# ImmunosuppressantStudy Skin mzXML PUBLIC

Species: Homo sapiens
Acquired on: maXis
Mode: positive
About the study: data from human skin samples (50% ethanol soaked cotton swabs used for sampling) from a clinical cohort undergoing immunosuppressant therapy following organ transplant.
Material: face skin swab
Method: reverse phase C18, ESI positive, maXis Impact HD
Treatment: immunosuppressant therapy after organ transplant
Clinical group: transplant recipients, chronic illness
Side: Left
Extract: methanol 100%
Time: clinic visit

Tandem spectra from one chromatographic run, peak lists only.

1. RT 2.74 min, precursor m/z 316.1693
# high [over 50%]
211.0748
# mid [10 to 50%]
279.1387, 237.0901, 226.0943, 225.0896, 212.0782, 199.0758
# low [up to 10%]
241.0840, 223.0762, 213.0940, 135.0853, 131.0481, 116.0625, 115.0535

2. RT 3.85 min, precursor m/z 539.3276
# high [over 50%]
537.3340, 133.0855
# mid [10 to 50%]
437.2400, 335.1487, 283.1770, 239.1463, 177.1123, 159.1029, 146.0936, 126.0996, 124.0783, 123.0832, 102.0672, 89.0586

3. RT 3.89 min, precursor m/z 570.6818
# high [over 50%]
133.0859, 89.0596
# mid [10 to 50%]
481.2563, 283.1715, 265.1629, 226.0824, 221.1346, 178.1149, 177.1129, 159.1035, 134.0900, 124.0802, 102.0666, 87.0418

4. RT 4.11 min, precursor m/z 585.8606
# high [over 50%]
221.1399, 177.1114, 133.0856
# mid [10 to 50%]
569.3064, 525.2889, 463.2513, 375.1915, 331.1697, 283.1762, 166.0886, 144.0783, 134.0897, 131.0715, 89.0599

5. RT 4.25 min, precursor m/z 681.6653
# high [over 50%]
133.0857, 89.0585
# mid [10 to 50%]
679.3869, 283.1745, 265.1627, 221.1390, 178.1155, 177.1109, 131.0693, 124.0785, 111.0722, 102.0672, 90.0636, 87.0454

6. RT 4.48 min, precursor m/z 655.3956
# high [over 50%]
133.0860, 89.0594
# mid [10 to 50%]
437.2329, 283.1758, 221.1373, 178.1157, 177.1117, 134.0895, 102.0672, 87.0427
# low [up to 10%]
569.3105, 479.2468, 239.1495, 131.0694

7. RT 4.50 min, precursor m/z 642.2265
# high [over 50%]
177.1102, 133.0850
# mid [10 to 50%]
613.3329, 391.1935, 327.2007, 287.1432, 283.1714, 221.1380, 149.0956, 131.0697, 102.0661, 90.0620, 89.0593, 87.0429

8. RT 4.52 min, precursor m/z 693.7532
# high [over 50%]
133.0860
# mid [10 to 50%]
283.1744, 239.1494, 221.1383, 177.1120, 117.0906, 89.0598
# low [up to 10%]
327.1996, 265.1626, 210.1152, 155.0998, 146.0954, 124.0819, 113.0616

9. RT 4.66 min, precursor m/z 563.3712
# high [over 50%]
563.3708
# mid [10 to 50%]
561.3394, 267.1576, 133.0873
# low [up to 10%]
561.3029, 511.2776, 505.3138, 423.2349, 319.2210, 239.1485, 221.1367, 196.0889, 183.1043, 113.0579

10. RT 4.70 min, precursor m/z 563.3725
# high [over 50%]
563.3732
# mid [10 to 50%]
505.3149, 133.0851, 131.0697
# low [up to 10%]
561.3392, 506.3099, 447.2714, 263.1416, 221.1366, 209.1477, 165.0800, 124.0839, 117.0890, 111.0847

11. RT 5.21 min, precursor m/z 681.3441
# high [over 50%]
681.3453
# mid [10 to 50%]
678.4062, 537.3129, 494.2427, 493.2404, 354.1463, 353.1362, 267.1184
# low [up to 10%]
679.3704, 548.3043, 397.2125, 227.1248, 174.0175, 121.1029

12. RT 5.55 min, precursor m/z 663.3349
# high [over 50%]
663.3376
# mid [10 to 50%]
475.2288, 437.2127, 249.1089, 184.0726, 163.1106
# low [up to 10%]
501.2456, 495.2712, 250.1092, 239.0921, 227.1288, 169.1034, 153.1260, 107.0831

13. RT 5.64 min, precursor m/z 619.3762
# high [over 50%]
540.0062, 477.9868
# mid [10 to 50%]
558.0098, 539.9548, 475.9944, 457.9735, 455.9885, 415.9709, 415.2323, 413.9784, 393.9691, 331.9578, 227.1274, 207.0974

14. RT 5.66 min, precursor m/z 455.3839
# high [over 50%]
350.3041
# mid [10 to 50%]
351.3058, 121.0603
# low [up to 10%]
436.3359, 369.2425, 325.0648, 323.1355, 318.0088, 259.2406, 254.0246, 159.0087, 142.0848, 135.1198, 133.1035

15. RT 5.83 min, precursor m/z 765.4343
# high [over 50%]
765.4380
# mid [10 to 50%]
763.4252, 577.3342, 449.2777, 431.2510, 352.2244, 275.2022, 275.0976, 267.1559, 257.1534, 227.1278, 197.0885, 184.0000, 171.1006

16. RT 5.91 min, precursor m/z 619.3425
# high [over 50%]
540.0059, 477.9894
# mid [10 to 50%]
558.0143, 475.9956, 455.9888, 415.9695, 413.9778, 331.9507, 311.9476, 291.9387, 267.9418, 267.1103, 227.1244, 133.0835

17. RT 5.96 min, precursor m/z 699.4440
# high [over 50%]
699.4411
# mid [10 to 50%]
697.4277, 511.3380
# low [up to 10%]
696.4040, 556.0579, 509.3364, 397.1985, 301.2271, 283.1791, 233.1117, 227.1245, 197.1165, 171.1048, 123.0854

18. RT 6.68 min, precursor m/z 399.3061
# high [over 50%]
399.3072
# mid [10 to 50%]
309.2799
# low [up to 10%]
397.4413, 310.2770, 309.1742, 296.3001, 287.0317, 193.0854, 173.1275, 151.0716, 131.0829, 109.1005, 97.0994, 96.0856

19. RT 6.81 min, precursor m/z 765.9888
# high [over 50%]
283.2629
# mid [10 to 50%]
284.2654, 177.1114, 133.0856
# low [up to 10%]
701.3951, 377.2168, 311.2940, 309.1901, 239.1474, 221.1391, 131.0693, 109.1001, 89.0596, 87.0425

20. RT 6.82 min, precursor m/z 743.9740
# high [over 50%]
283.2621
# mid [10 to 50%]
284.2660, 177.1111, 133.0854
# low [up to 10%]
333.1865, 331.1741, 311.2940, 285.2667, 283.1726, 221.1377, 219.1207, 188.1013, 89.0593, 87.0431

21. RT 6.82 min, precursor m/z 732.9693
# high [over 50%]
283.2625
# mid [10 to 50%]
284.2657, 177.1111, 133.0854
# low [up to 10%]
421.2401, 377.2152, 333.1848, 327.2003, 311.2946, 283.1743, 239.1503, 221.1385, 117.0918, 89.0597

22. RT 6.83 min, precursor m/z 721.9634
# high [over 50%]
283.2625
# mid [10 to 50%]
284.2661, 177.1116, 133.0856, 89.0601
# low [up to 10%]
421.2390, 377.2149, 311.2939, 285.2688, 283.1740, 221.1381, 188.1036, 144.0770, 102.0670

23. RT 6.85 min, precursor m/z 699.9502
# high [over 50%]
283.2626
# mid [10 to 50%]
284.2658, 177.1129, 133.0860
# low [up to 10%]
421.2429, 333.1857, 311.2961, 285.2679, 283.1732, 221.1390, 199.0943, 102.0675, 89.0600, 87.0442

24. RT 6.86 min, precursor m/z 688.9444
# high [over 50%]
283.2628
# mid [10 to 50%]
311.2946, 284.2661, 177.1124, 133.0856
# low [up to 10%]
377.2150, 333.1868, 283.1765, 227.1265, 221.1367, 166.0903, 144.0769, 89.0608, 87.0437

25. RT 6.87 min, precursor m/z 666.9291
# high [over 50%]
283.2627
# mid [10 to 50%]
284.2670, 177.1119, 133.0859
# low [up to 10%]
664.4686, 377.2137, 311.2938, 285.2695, 283.1726, 239.2373, 221.1403, 146.0910, 102.0678, 89.0601

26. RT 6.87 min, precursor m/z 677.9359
# high [over 50%]
283.2625
# mid [10 to 50%]
311.2943, 284.2656, 177.1132, 133.0855, 89.0594
# low [up to 10%]
435.3201, 377.2119, 312.2977, 285.2719, 283.1750, 227.1257, 221.1376, 188.1008

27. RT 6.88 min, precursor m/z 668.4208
# high [over 50%]
283.2630
# mid [10 to 50%]
311.2922, 284.2653, 177.1115, 133.0848
# low [up to 10%]
569.3156, 437.2340, 377.2151, 312.2964, 285.2679, 221.1382, 188.1031, 102.0684, 89.0602

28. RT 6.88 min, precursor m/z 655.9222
# high [over 50%]
283.2625
# mid [10 to 50%]
311.2940, 284.2664, 177.1125, 133.0862
# low [up to 10%]
639.3545, 377.2154, 312.2954, 285.2678, 283.1749, 239.2371, 221.1386, 175.0961, 89.0593

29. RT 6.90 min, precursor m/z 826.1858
# high [over 50%]
283.2631
# mid [10 to 50%]
311.2934, 284.2650, 177.1118, 133.0848
# low [up to 10%]
455.3036, 333.1924, 312.2996, 283.1768, 221.1360, 166.0891, 155.0947, 117.0893, 89.0592

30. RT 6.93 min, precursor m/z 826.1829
# high [over 50%]
311.2937
# mid [10 to 50%]
312.2958, 283.2617, 177.1109, 144.0754, 133.0857, 131.0692
# low [up to 10%]
284.2654, 283.1720, 267.2638, 221.1386, 178.1124, 117.0895, 89.0600

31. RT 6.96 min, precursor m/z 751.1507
# high [over 50%]
283.2628
# mid [10 to 50%]
311.2940, 284.2657, 177.1118, 133.0861
# low [up to 10%]
377.2115, 312.2993, 283.1733, 265.1645, 243.1196, 221.1369, 210.1165, 117.0923, 89.0600

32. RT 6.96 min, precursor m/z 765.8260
# high [over 50%]
311.2938
# mid [10 to 50%]
312.2983, 283.2626, 177.1112, 133.0852
# low [up to 10%]
377.2148, 313.3012, 284.2687, 283.1757, 221.1397, 175.0965, 168.1075, 131.0701, 89.0600

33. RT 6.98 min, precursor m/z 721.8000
# high [over 50%]
283.2625
# mid [10 to 50%]
311.2933, 284.2650, 133.0851
# low [up to 10%]
719.4327, 377.2144, 333.1901, 312.2972, 283.1751, 221.1406, 177.1122, 144.0770, 113.0595, 89.0584

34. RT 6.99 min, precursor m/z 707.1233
# high [over 50%]
283.2632
# mid [10 to 50%]
284.2671, 133.0856
# low [up to 10%]
705.4247, 485.3065, 377.2151, 333.1870, 312.2949, 311.2951, 285.2697, 177.1113, 144.0755, 117.0905, 89.0601

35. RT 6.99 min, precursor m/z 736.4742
# high [over 50%]
311.2944
# mid [10 to 50%]
312.2977, 283.2620, 177.1121, 133.0862, 89.0600
# low [up to 10%]
313.2991, 283.1756, 221.1374, 210.1152, 124.0807, 117.0902, 102.0682, 87.0442

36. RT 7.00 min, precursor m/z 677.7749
# high [over 50%]
283.2628
# mid [10 to 50%]
311.2939, 284.2670, 177.1123, 133.0857, 89.0592
# low [up to 10%]
377.2139, 312.2971, 285.2715, 283.1750, 221.1373, 199.0922, 188.0999, 134.0900

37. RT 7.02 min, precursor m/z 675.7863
# high [over 50%]
283.2627
# mid [10 to 50%]
311.2941, 284.2652, 177.1126, 133.0858
# low [up to 10%]
377.2150, 319.2761, 312.2962, 283.1768, 221.1356, 146.0921, 117.0907, 95.0861, 89.0614

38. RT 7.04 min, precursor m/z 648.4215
# high [over 50%]
283.2628
# mid [10 to 50%]
319.2725, 311.2950, 284.2649, 177.1140, 133.0852
# low [up to 10%]
613.3361, 320.2711, 312.2971, 284.1781, 243.1319, 155.0970, 125.0950, 89.0609

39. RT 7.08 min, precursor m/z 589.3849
# high [over 50%]
283.2627
# mid [10 to 50%]
311.2936, 284.2670, 177.1111, 133.0864, 89.0585
# low [up to 10%]
569.2972, 421.2381, 377.2141, 312.2985, 287.1473, 283.1765, 221.1407, 144.0754

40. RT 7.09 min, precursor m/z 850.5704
# high [over 50%]
283.2630
# mid [10 to 50%]
311.2941, 284.2672, 177.1132, 133.0860
# low [up to 10%]
443.2628, 437.2362, 312.3007, 283.1760, 239.2356, 221.1377, 188.1017, 89.0600, 87.0459

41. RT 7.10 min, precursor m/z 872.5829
# high [over 50%]
283.2610
# mid [10 to 50%]
811.9984, 776.3169, 447.1977, 394.2687, 312.3065, 311.2894, 284.2643, 283.1800, 168.1026, 166.0896, 165.1311, 113.0611, 89.0621

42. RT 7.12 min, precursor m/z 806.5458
# high [over 50%]
283.2623
# mid [10 to 50%]
311.2937, 284.2659, 133.0848
# low [up to 10%]
485.3078, 312.2950, 305.1587, 284.1748, 239.2337, 199.1287, 184.0715, 177.1121, 131.0686, 89.0599

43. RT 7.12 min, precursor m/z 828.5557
# high [over 50%]
283.2612
# mid [10 to 50%]
311.2946, 284.2635, 177.1122, 133.0855
# low [up to 10%]
497.3365, 497.2841, 415.3497, 353.2675, 312.2974, 283.1712, 175.0919, 117.0892, 89.0608

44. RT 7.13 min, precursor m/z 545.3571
# high [over 50%]
283.2614
# mid [10 to 50%]
457.2674, 311.2966, 284.2652, 233.1095
# low [up to 10%]
507.2725, 421.2380, 333.1853, 312.2918, 177.1121, 177.0884, 144.0760, 133.0882, 123.0763

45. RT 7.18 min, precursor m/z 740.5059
# high [over 50%]
311.2950, 283.2626
# mid [10 to 50%]
421.2333, 312.2928, 284.2650, 221.1412, 177.1145, 133.0856, 89.0581
# low [up to 10%]
375.2104, 283.1697, 144.0762, 113.0621, 107.0839

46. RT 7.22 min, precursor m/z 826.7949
# high [over 50%]
311.2948
# mid [10 to 50%]
312.2994, 283.2654, 177.1131, 133.0874, 89.0603
# low [up to 10%]
421.2417, 355.3207, 284.2697, 267.2658, 227.1290, 221.1374, 178.1147, 161.1134

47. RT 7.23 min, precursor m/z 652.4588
# high [over 50%]
311.2959, 283.2640
# mid [10 to 50%]
312.2993, 284.2654, 177.1131, 133.0861
# low [up to 10%]
507.2784, 393.2148, 333.1888, 283.1754, 221.1427, 166.0902, 124.0810, 87.0441

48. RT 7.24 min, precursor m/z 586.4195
# high [over 50%]
283.2646
# mid [10 to 50%]
284.2663, 133.0860
# low [up to 10%]
583.8872, 377.2188, 375.1992, 312.2956, 311.2944, 195.1300, 177.1139, 123.1189, 109.1019, 97.0990, 89.0571

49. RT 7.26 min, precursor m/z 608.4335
# high [over 50%]
311.2962, 283.2644
# mid [10 to 50%]
312.3011, 284.2668, 177.1133, 133.0875, 89.0594
# low [up to 10%]
421.2385, 377.2195, 313.3060, 303.1446, 279.8199, 199.0948, 188.1020

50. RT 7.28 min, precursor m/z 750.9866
# high [over 50%]
311.2943
# mid [10 to 50%]
312.2970, 177.1119, 133.0856
# low [up to 10%]
613.3455, 421.2394, 377.2175, 327.2029, 283.1761, 265.1613, 221.1393, 131.0714, 113.0597, 89.0603

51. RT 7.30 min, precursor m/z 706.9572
# high [over 50%]
311.2939
# mid [10 to 50%]
312.2974, 177.1118, 133.0854
# low [up to 10%]
705.4516, 421.2376, 377.2153, 313.3010, 283.1738, 221.1382, 124.0790, 102.0671, 89.0591, 87.0443

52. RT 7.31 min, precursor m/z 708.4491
# high [over 50%]
311.2939
# mid [10 to 50%]
312.2975, 177.1116, 133.0853
# low [up to 10%]
705.4603, 657.3639, 333.1900, 283.2652, 283.1745, 221.1386, 166.0897, 117.0900, 102.0667, 89.0599

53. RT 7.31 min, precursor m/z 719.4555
# high [over 50%]
311.2947
# mid [10 to 50%]
312.2977, 177.1115, 133.0847, 89.0602
# low [up to 10%]
421.2421, 419.2324, 377.2155, 333.1868, 283.2628, 283.1767, 221.1368, 166.0885, 95.0862

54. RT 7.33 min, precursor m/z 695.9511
# high [over 50%]
311.2939
# mid [10 to 50%]
312.2983, 177.1102, 133.0851, 89.0596
# low [up to 10%]
377.2141, 333.1848, 313.3001, 283.1772, 267.2670, 221.1395, 134.0889, 109.0990, 102.0666

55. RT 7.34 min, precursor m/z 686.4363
# high [over 50%]
311.2939
# mid [10 to 50%]
312.2971, 177.1116, 133.0853
# low [up to 10%]
657.3804, 551.3037, 513.3372, 437.2292, 377.2155, 313.3018, 283.2608, 283.1722, 219.1230, 89.0595

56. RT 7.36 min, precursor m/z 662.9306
# high [over 50%]
311.2939
# mid [10 to 50%]
312.2981, 177.1115, 133.0860, 89.0598
# low [up to 10%]
377.2058, 333.1831, 313.3004, 309.2786, 283.2630, 221.1354, 184.0717, 167.1066, 102.0645

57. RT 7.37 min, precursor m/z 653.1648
# high [over 50%]
311.2942
# mid [10 to 50%]
312.2971, 133.0861
# low [up to 10%]
651.4260, 569.3156, 421.2393, 378.2177, 377.2165, 309.1867, 283.1723, 221.1388, 184.0705, 177.1135, 89.0603

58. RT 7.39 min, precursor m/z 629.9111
# high [over 50%]
311.2935
# mid [10 to 50%]
312.2959, 133.0851
# low [up to 10%]
613.3467, 569.3152, 551.3001, 481.2596, 421.2422, 313.3014, 265.1593, 221.1366, 177.1108, 144.0743, 89.0603

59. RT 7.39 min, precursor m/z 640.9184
# high [over 50%]
311.2929
# mid [10 to 50%]
313.2950, 312.2943, 177.1132, 144.0789, 134.0910, 133.0853
# low [up to 10%]
639.3691, 309.1909, 283.2645, 166.0910, 117.0909, 95.0772, 89.0605

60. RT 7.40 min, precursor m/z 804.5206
# high [over 50%]
311.2937, 283.2633
# mid [10 to 50%]
312.2981, 284.2666, 177.1122, 133.0858, 89.0599
# low [up to 10%]
804.5092, 802.5897, 377.2155, 283.1754, 221.1373, 210.1171, 134.0903

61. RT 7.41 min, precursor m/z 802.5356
# high [over 50%]
311.2938, 283.2627
# mid [10 to 50%]
312.2969, 284.2663, 177.1122, 133.0858
# low [up to 10%]
377.2174, 283.1764, 221.1380, 199.1206, 175.0966, 144.0774, 117.0916, 89.0601

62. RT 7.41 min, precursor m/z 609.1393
# high [over 50%]
311.2942
# mid [10 to 50%]
312.2972, 177.1113, 133.0873
# low [up to 10%]
607.4122, 463.2505, 419.2224, 413.2588, 377.2128, 333.1860, 221.1342, 188.1045, 109.1010, 89.0589

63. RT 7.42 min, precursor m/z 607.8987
# high [over 50%]
311.2942
# mid [10 to 50%]
312.2969, 133.0853, 89.0600
# low [up to 10%]
481.2547, 457.2761, 421.2409, 377.2212, 313.2963, 310.2802, 221.1363, 199.0958, 177.1125, 95.0853

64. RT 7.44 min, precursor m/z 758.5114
# high [over 50%]
311.2940
# mid [10 to 50%]
312.2977, 283.2629, 177.1118, 133.0858
# low [up to 10%]
377.2156, 313.3004, 284.2670, 283.1754, 221.1377, 188.1003, 184.0742, 131.0694, 89.0596

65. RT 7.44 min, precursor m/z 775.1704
# high [over 50%]
311.2939
# mid [10 to 50%]
312.2986, 177.1124, 133.0853
# low [up to 10%]
377.2126, 333.1876, 313.3004, 309.2796, 265.1609, 221.1373, 175.0960, 124.0817, 117.0909, 89.0602

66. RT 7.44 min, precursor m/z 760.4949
# high [over 50%]
311.2947
# mid [10 to 50%]
312.2972, 283.2623, 177.1121, 133.0856
# low [up to 10%]
760.4877, 377.2159, 333.1886, 313.2992, 284.2683, 283.1756, 166.0905, 117.0918, 89.0592

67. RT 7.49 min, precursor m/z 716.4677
# high [over 50%]
311.2945
# mid [10 to 50%]
312.2979, 177.1124, 133.0858
# low [up to 10%]
716.4631, 377.2159, 375.1991, 313.3028, 283.2630, 283.1718, 227.1300, 221.1389, 175.0987, 89.0601

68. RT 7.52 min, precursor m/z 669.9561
# high [over 50%]
311.2940
# mid [10 to 50%]
312.2972, 177.1118, 133.0860
# low [up to 10%]
421.2394, 377.2139, 333.1880, 313.3022, 309.1895, 283.1761, 221.1355, 188.0999, 131.0705, 89.0597

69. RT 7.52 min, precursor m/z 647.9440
# high [over 50%]
311.2947, 177.1120, 133.0855
# mid [10 to 50%]
646.3917, 646.0652, 421.2440, 377.2144, 333.1863, 312.2961, 283.1764, 221.1360, 184.0742, 102.0689, 89.0596

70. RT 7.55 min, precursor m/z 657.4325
# high [over 50%]
311.2946
# mid [10 to 50%]
312.2968, 177.1114
# low [up to 10%]
655.4542, 655.4116, 421.2391, 377.2158, 333.1831, 313.3016, 283.2565, 283.1794, 221.1374, 133.0875, 95.0876

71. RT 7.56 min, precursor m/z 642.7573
# high [over 50%]
311.2937
# mid [10 to 50%]
312.2964, 177.1143, 133.0854
# low [up to 10%]
441.2805, 378.2111, 333.1819, 331.2281, 283.2634, 191.1757, 178.1148, 167.0713, 109.1017, 89.0594

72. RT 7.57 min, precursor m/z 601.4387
# high [over 50%]
311.2934
# mid [10 to 50%]
377.2124, 312.2975, 177.1132, 133.0852, 89.0596
# low [up to 10%]
421.2385, 419.2239, 313.3036, 239.1457, 221.1387, 166.0907, 97.1036, 87.0430

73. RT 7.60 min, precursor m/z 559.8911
# high [over 50%]
177.1124, 133.0848
# mid [10 to 50%]
525.2830, 425.3399, 421.2416, 377.2149, 333.1871, 331.1679, 311.2947, 239.1491, 221.1368, 178.1156, 134.0886, 89.0600

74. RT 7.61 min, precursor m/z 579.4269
# high [over 50%]
311.2950
# mid [10 to 50%]
577.4046, 312.2920, 133.0860
# low [up to 10%]
441.3298, 422.2349, 371.1816, 359.2271, 313.2971, 283.1723, 267.1236, 239.1475, 177.1124, 90.0646

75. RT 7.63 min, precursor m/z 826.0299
# high [over 50%]
311.2935
# mid [10 to 50%]
826.0200, 313.2999, 312.2990, 133.0872
# low [up to 10%]
824.0413, 425.3140, 377.2139, 284.2603, 283.2645, 283.1753, 177.1114, 146.0912, 89.0585

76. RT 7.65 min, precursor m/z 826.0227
# high [over 50%]
826.0227, 311.2946
# mid [10 to 50%]
824.4704, 823.5366, 421.2940, 421.2417, 337.3096, 333.1895, 326.2188, 312.2973, 284.2698, 283.2605, 177.1132, 133.0862

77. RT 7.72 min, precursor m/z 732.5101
# high [over 50%]
311.2939
# mid [10 to 50%]
312.2963, 283.2623, 177.1100, 133.0853
# low [up to 10%]
614.3542, 377.2151, 313.3015, 283.1773, 247.2464, 243.1458, 221.1371, 144.0779, 89.0584

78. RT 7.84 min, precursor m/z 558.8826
# high [over 50%]
311.2936
# mid [10 to 50%]
312.2972
# low [up to 10%]
421.2407, 377.2122, 313.3013, 263.1596, 233.1108, 177.1105, 133.0864, 121.1005, 117.0923, 109.1005, 95.0870, 89.0577

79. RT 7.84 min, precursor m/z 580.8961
# high [over 50%]
311.2936
# mid [10 to 50%]
312.2953, 133.0849
# low [up to 10%]
497.3589, 421.2425, 313.2993, 269.1403, 267.2675, 224.0954, 152.0846, 124.0816, 109.1044, 97.1036, 89.0597

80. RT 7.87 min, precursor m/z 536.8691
# high [over 50%]
311.2937
# mid [10 to 50%]
312.2971
# low [up to 10%]
535.3549, 534.3913, 525.2915, 484.3320, 327.2931, 220.1805, 177.1121, 149.0986, 134.0871, 133.0841, 109.1025, 89.0604

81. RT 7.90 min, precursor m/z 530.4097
# high [over 50%]
530.4112
# mid [10 to 50%]
269.2237, 263.1597, 245.1353, 227.1272, 185.1202, 175.1516, 171.1007, 163.1462, 161.1354, 161.0646, 149.0207, 125.0980, 109.0997

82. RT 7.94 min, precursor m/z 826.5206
# high [over 50%]
311.2949
# mid [10 to 50%]
826.5117, 283.2603, 283.1773, 133.0839, 89.0592
# low [up to 10%]
824.5778, 823.5598, 397.3345, 312.2948, 284.2588, 199.1263, 184.0721, 177.1090

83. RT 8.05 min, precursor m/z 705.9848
# high [over 50%]
283.2620, 133.0854
# mid [10 to 50%]
703.4902, 421.2396, 377.2155, 333.1903, 289.1606, 284.2654, 283.1759, 221.1374, 188.1021, 177.1118, 144.0775, 89.0595

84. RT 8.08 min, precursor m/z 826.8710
# high [over 50%]
283.2625
# mid [10 to 50%]
377.2173, 284.2645, 177.1161, 133.0845
# low [up to 10%]
824.5461, 823.5582, 320.2560, 223.1453, 123.1162, 121.1027, 117.0888, 95.0855, 89.0614

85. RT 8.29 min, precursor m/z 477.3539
# high [over 50%]
477.3539
# low [up to 10%]
475.3554, 438.3494, 437.3285, 320.2628, 124.0403, 123.0298

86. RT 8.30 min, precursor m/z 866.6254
# high [over 50%]
866.6229
# mid [10 to 50%]
477.3567, 320.2590
# low [up to 10%]
864.5803, 864.5119, 862.6876, 479.3668, 478.3555, 321.2604, 311.2905, 283.2624, 133.0862, 124.0407, 89.0591

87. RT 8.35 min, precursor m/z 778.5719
# high [over 50%]
778.5728
# mid [10 to 50%]
283.2628
# low [up to 10%]
776.5333, 775.5198, 775.4681, 467.3705, 311.2957, 284.2644, 175.1347, 171.1032, 165.0915, 117.0924, 115.0755, 89.0602

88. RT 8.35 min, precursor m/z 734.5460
# high [over 50%]
734.5456
# mid [10 to 50%]
732.4717, 731.4691
# low [up to 10%]
732.5532, 543.3615, 506.3560, 505.3469, 475.2286, 283.2624, 250.1097, 249.1097

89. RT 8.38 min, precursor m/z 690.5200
# high [over 50%]
690.5199
# low [up to 10%]
688.4466, 687.4487, 397.2169, 283.2655

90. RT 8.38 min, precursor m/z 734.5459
# high [over 50%]
734.5480
# mid [10 to 50%]
732.4710, 731.4728, 547.4028, 391.2124, 377.2255, 311.2966, 284.2654, 283.2633, 249.1487, 227.1243, 144.0787
# low [up to 10%]
477.3552, 249.1093

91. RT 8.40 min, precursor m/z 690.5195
# high [over 50%]
690.5204
# mid [10 to 50%]
688.4526, 687.4550, 483.3679, 283.2640, 227.1296
# low [up to 10%]
687.4941, 505.3508, 361.2342, 333.1349, 311.2906, 163.1463, 133.0883, 95.0833
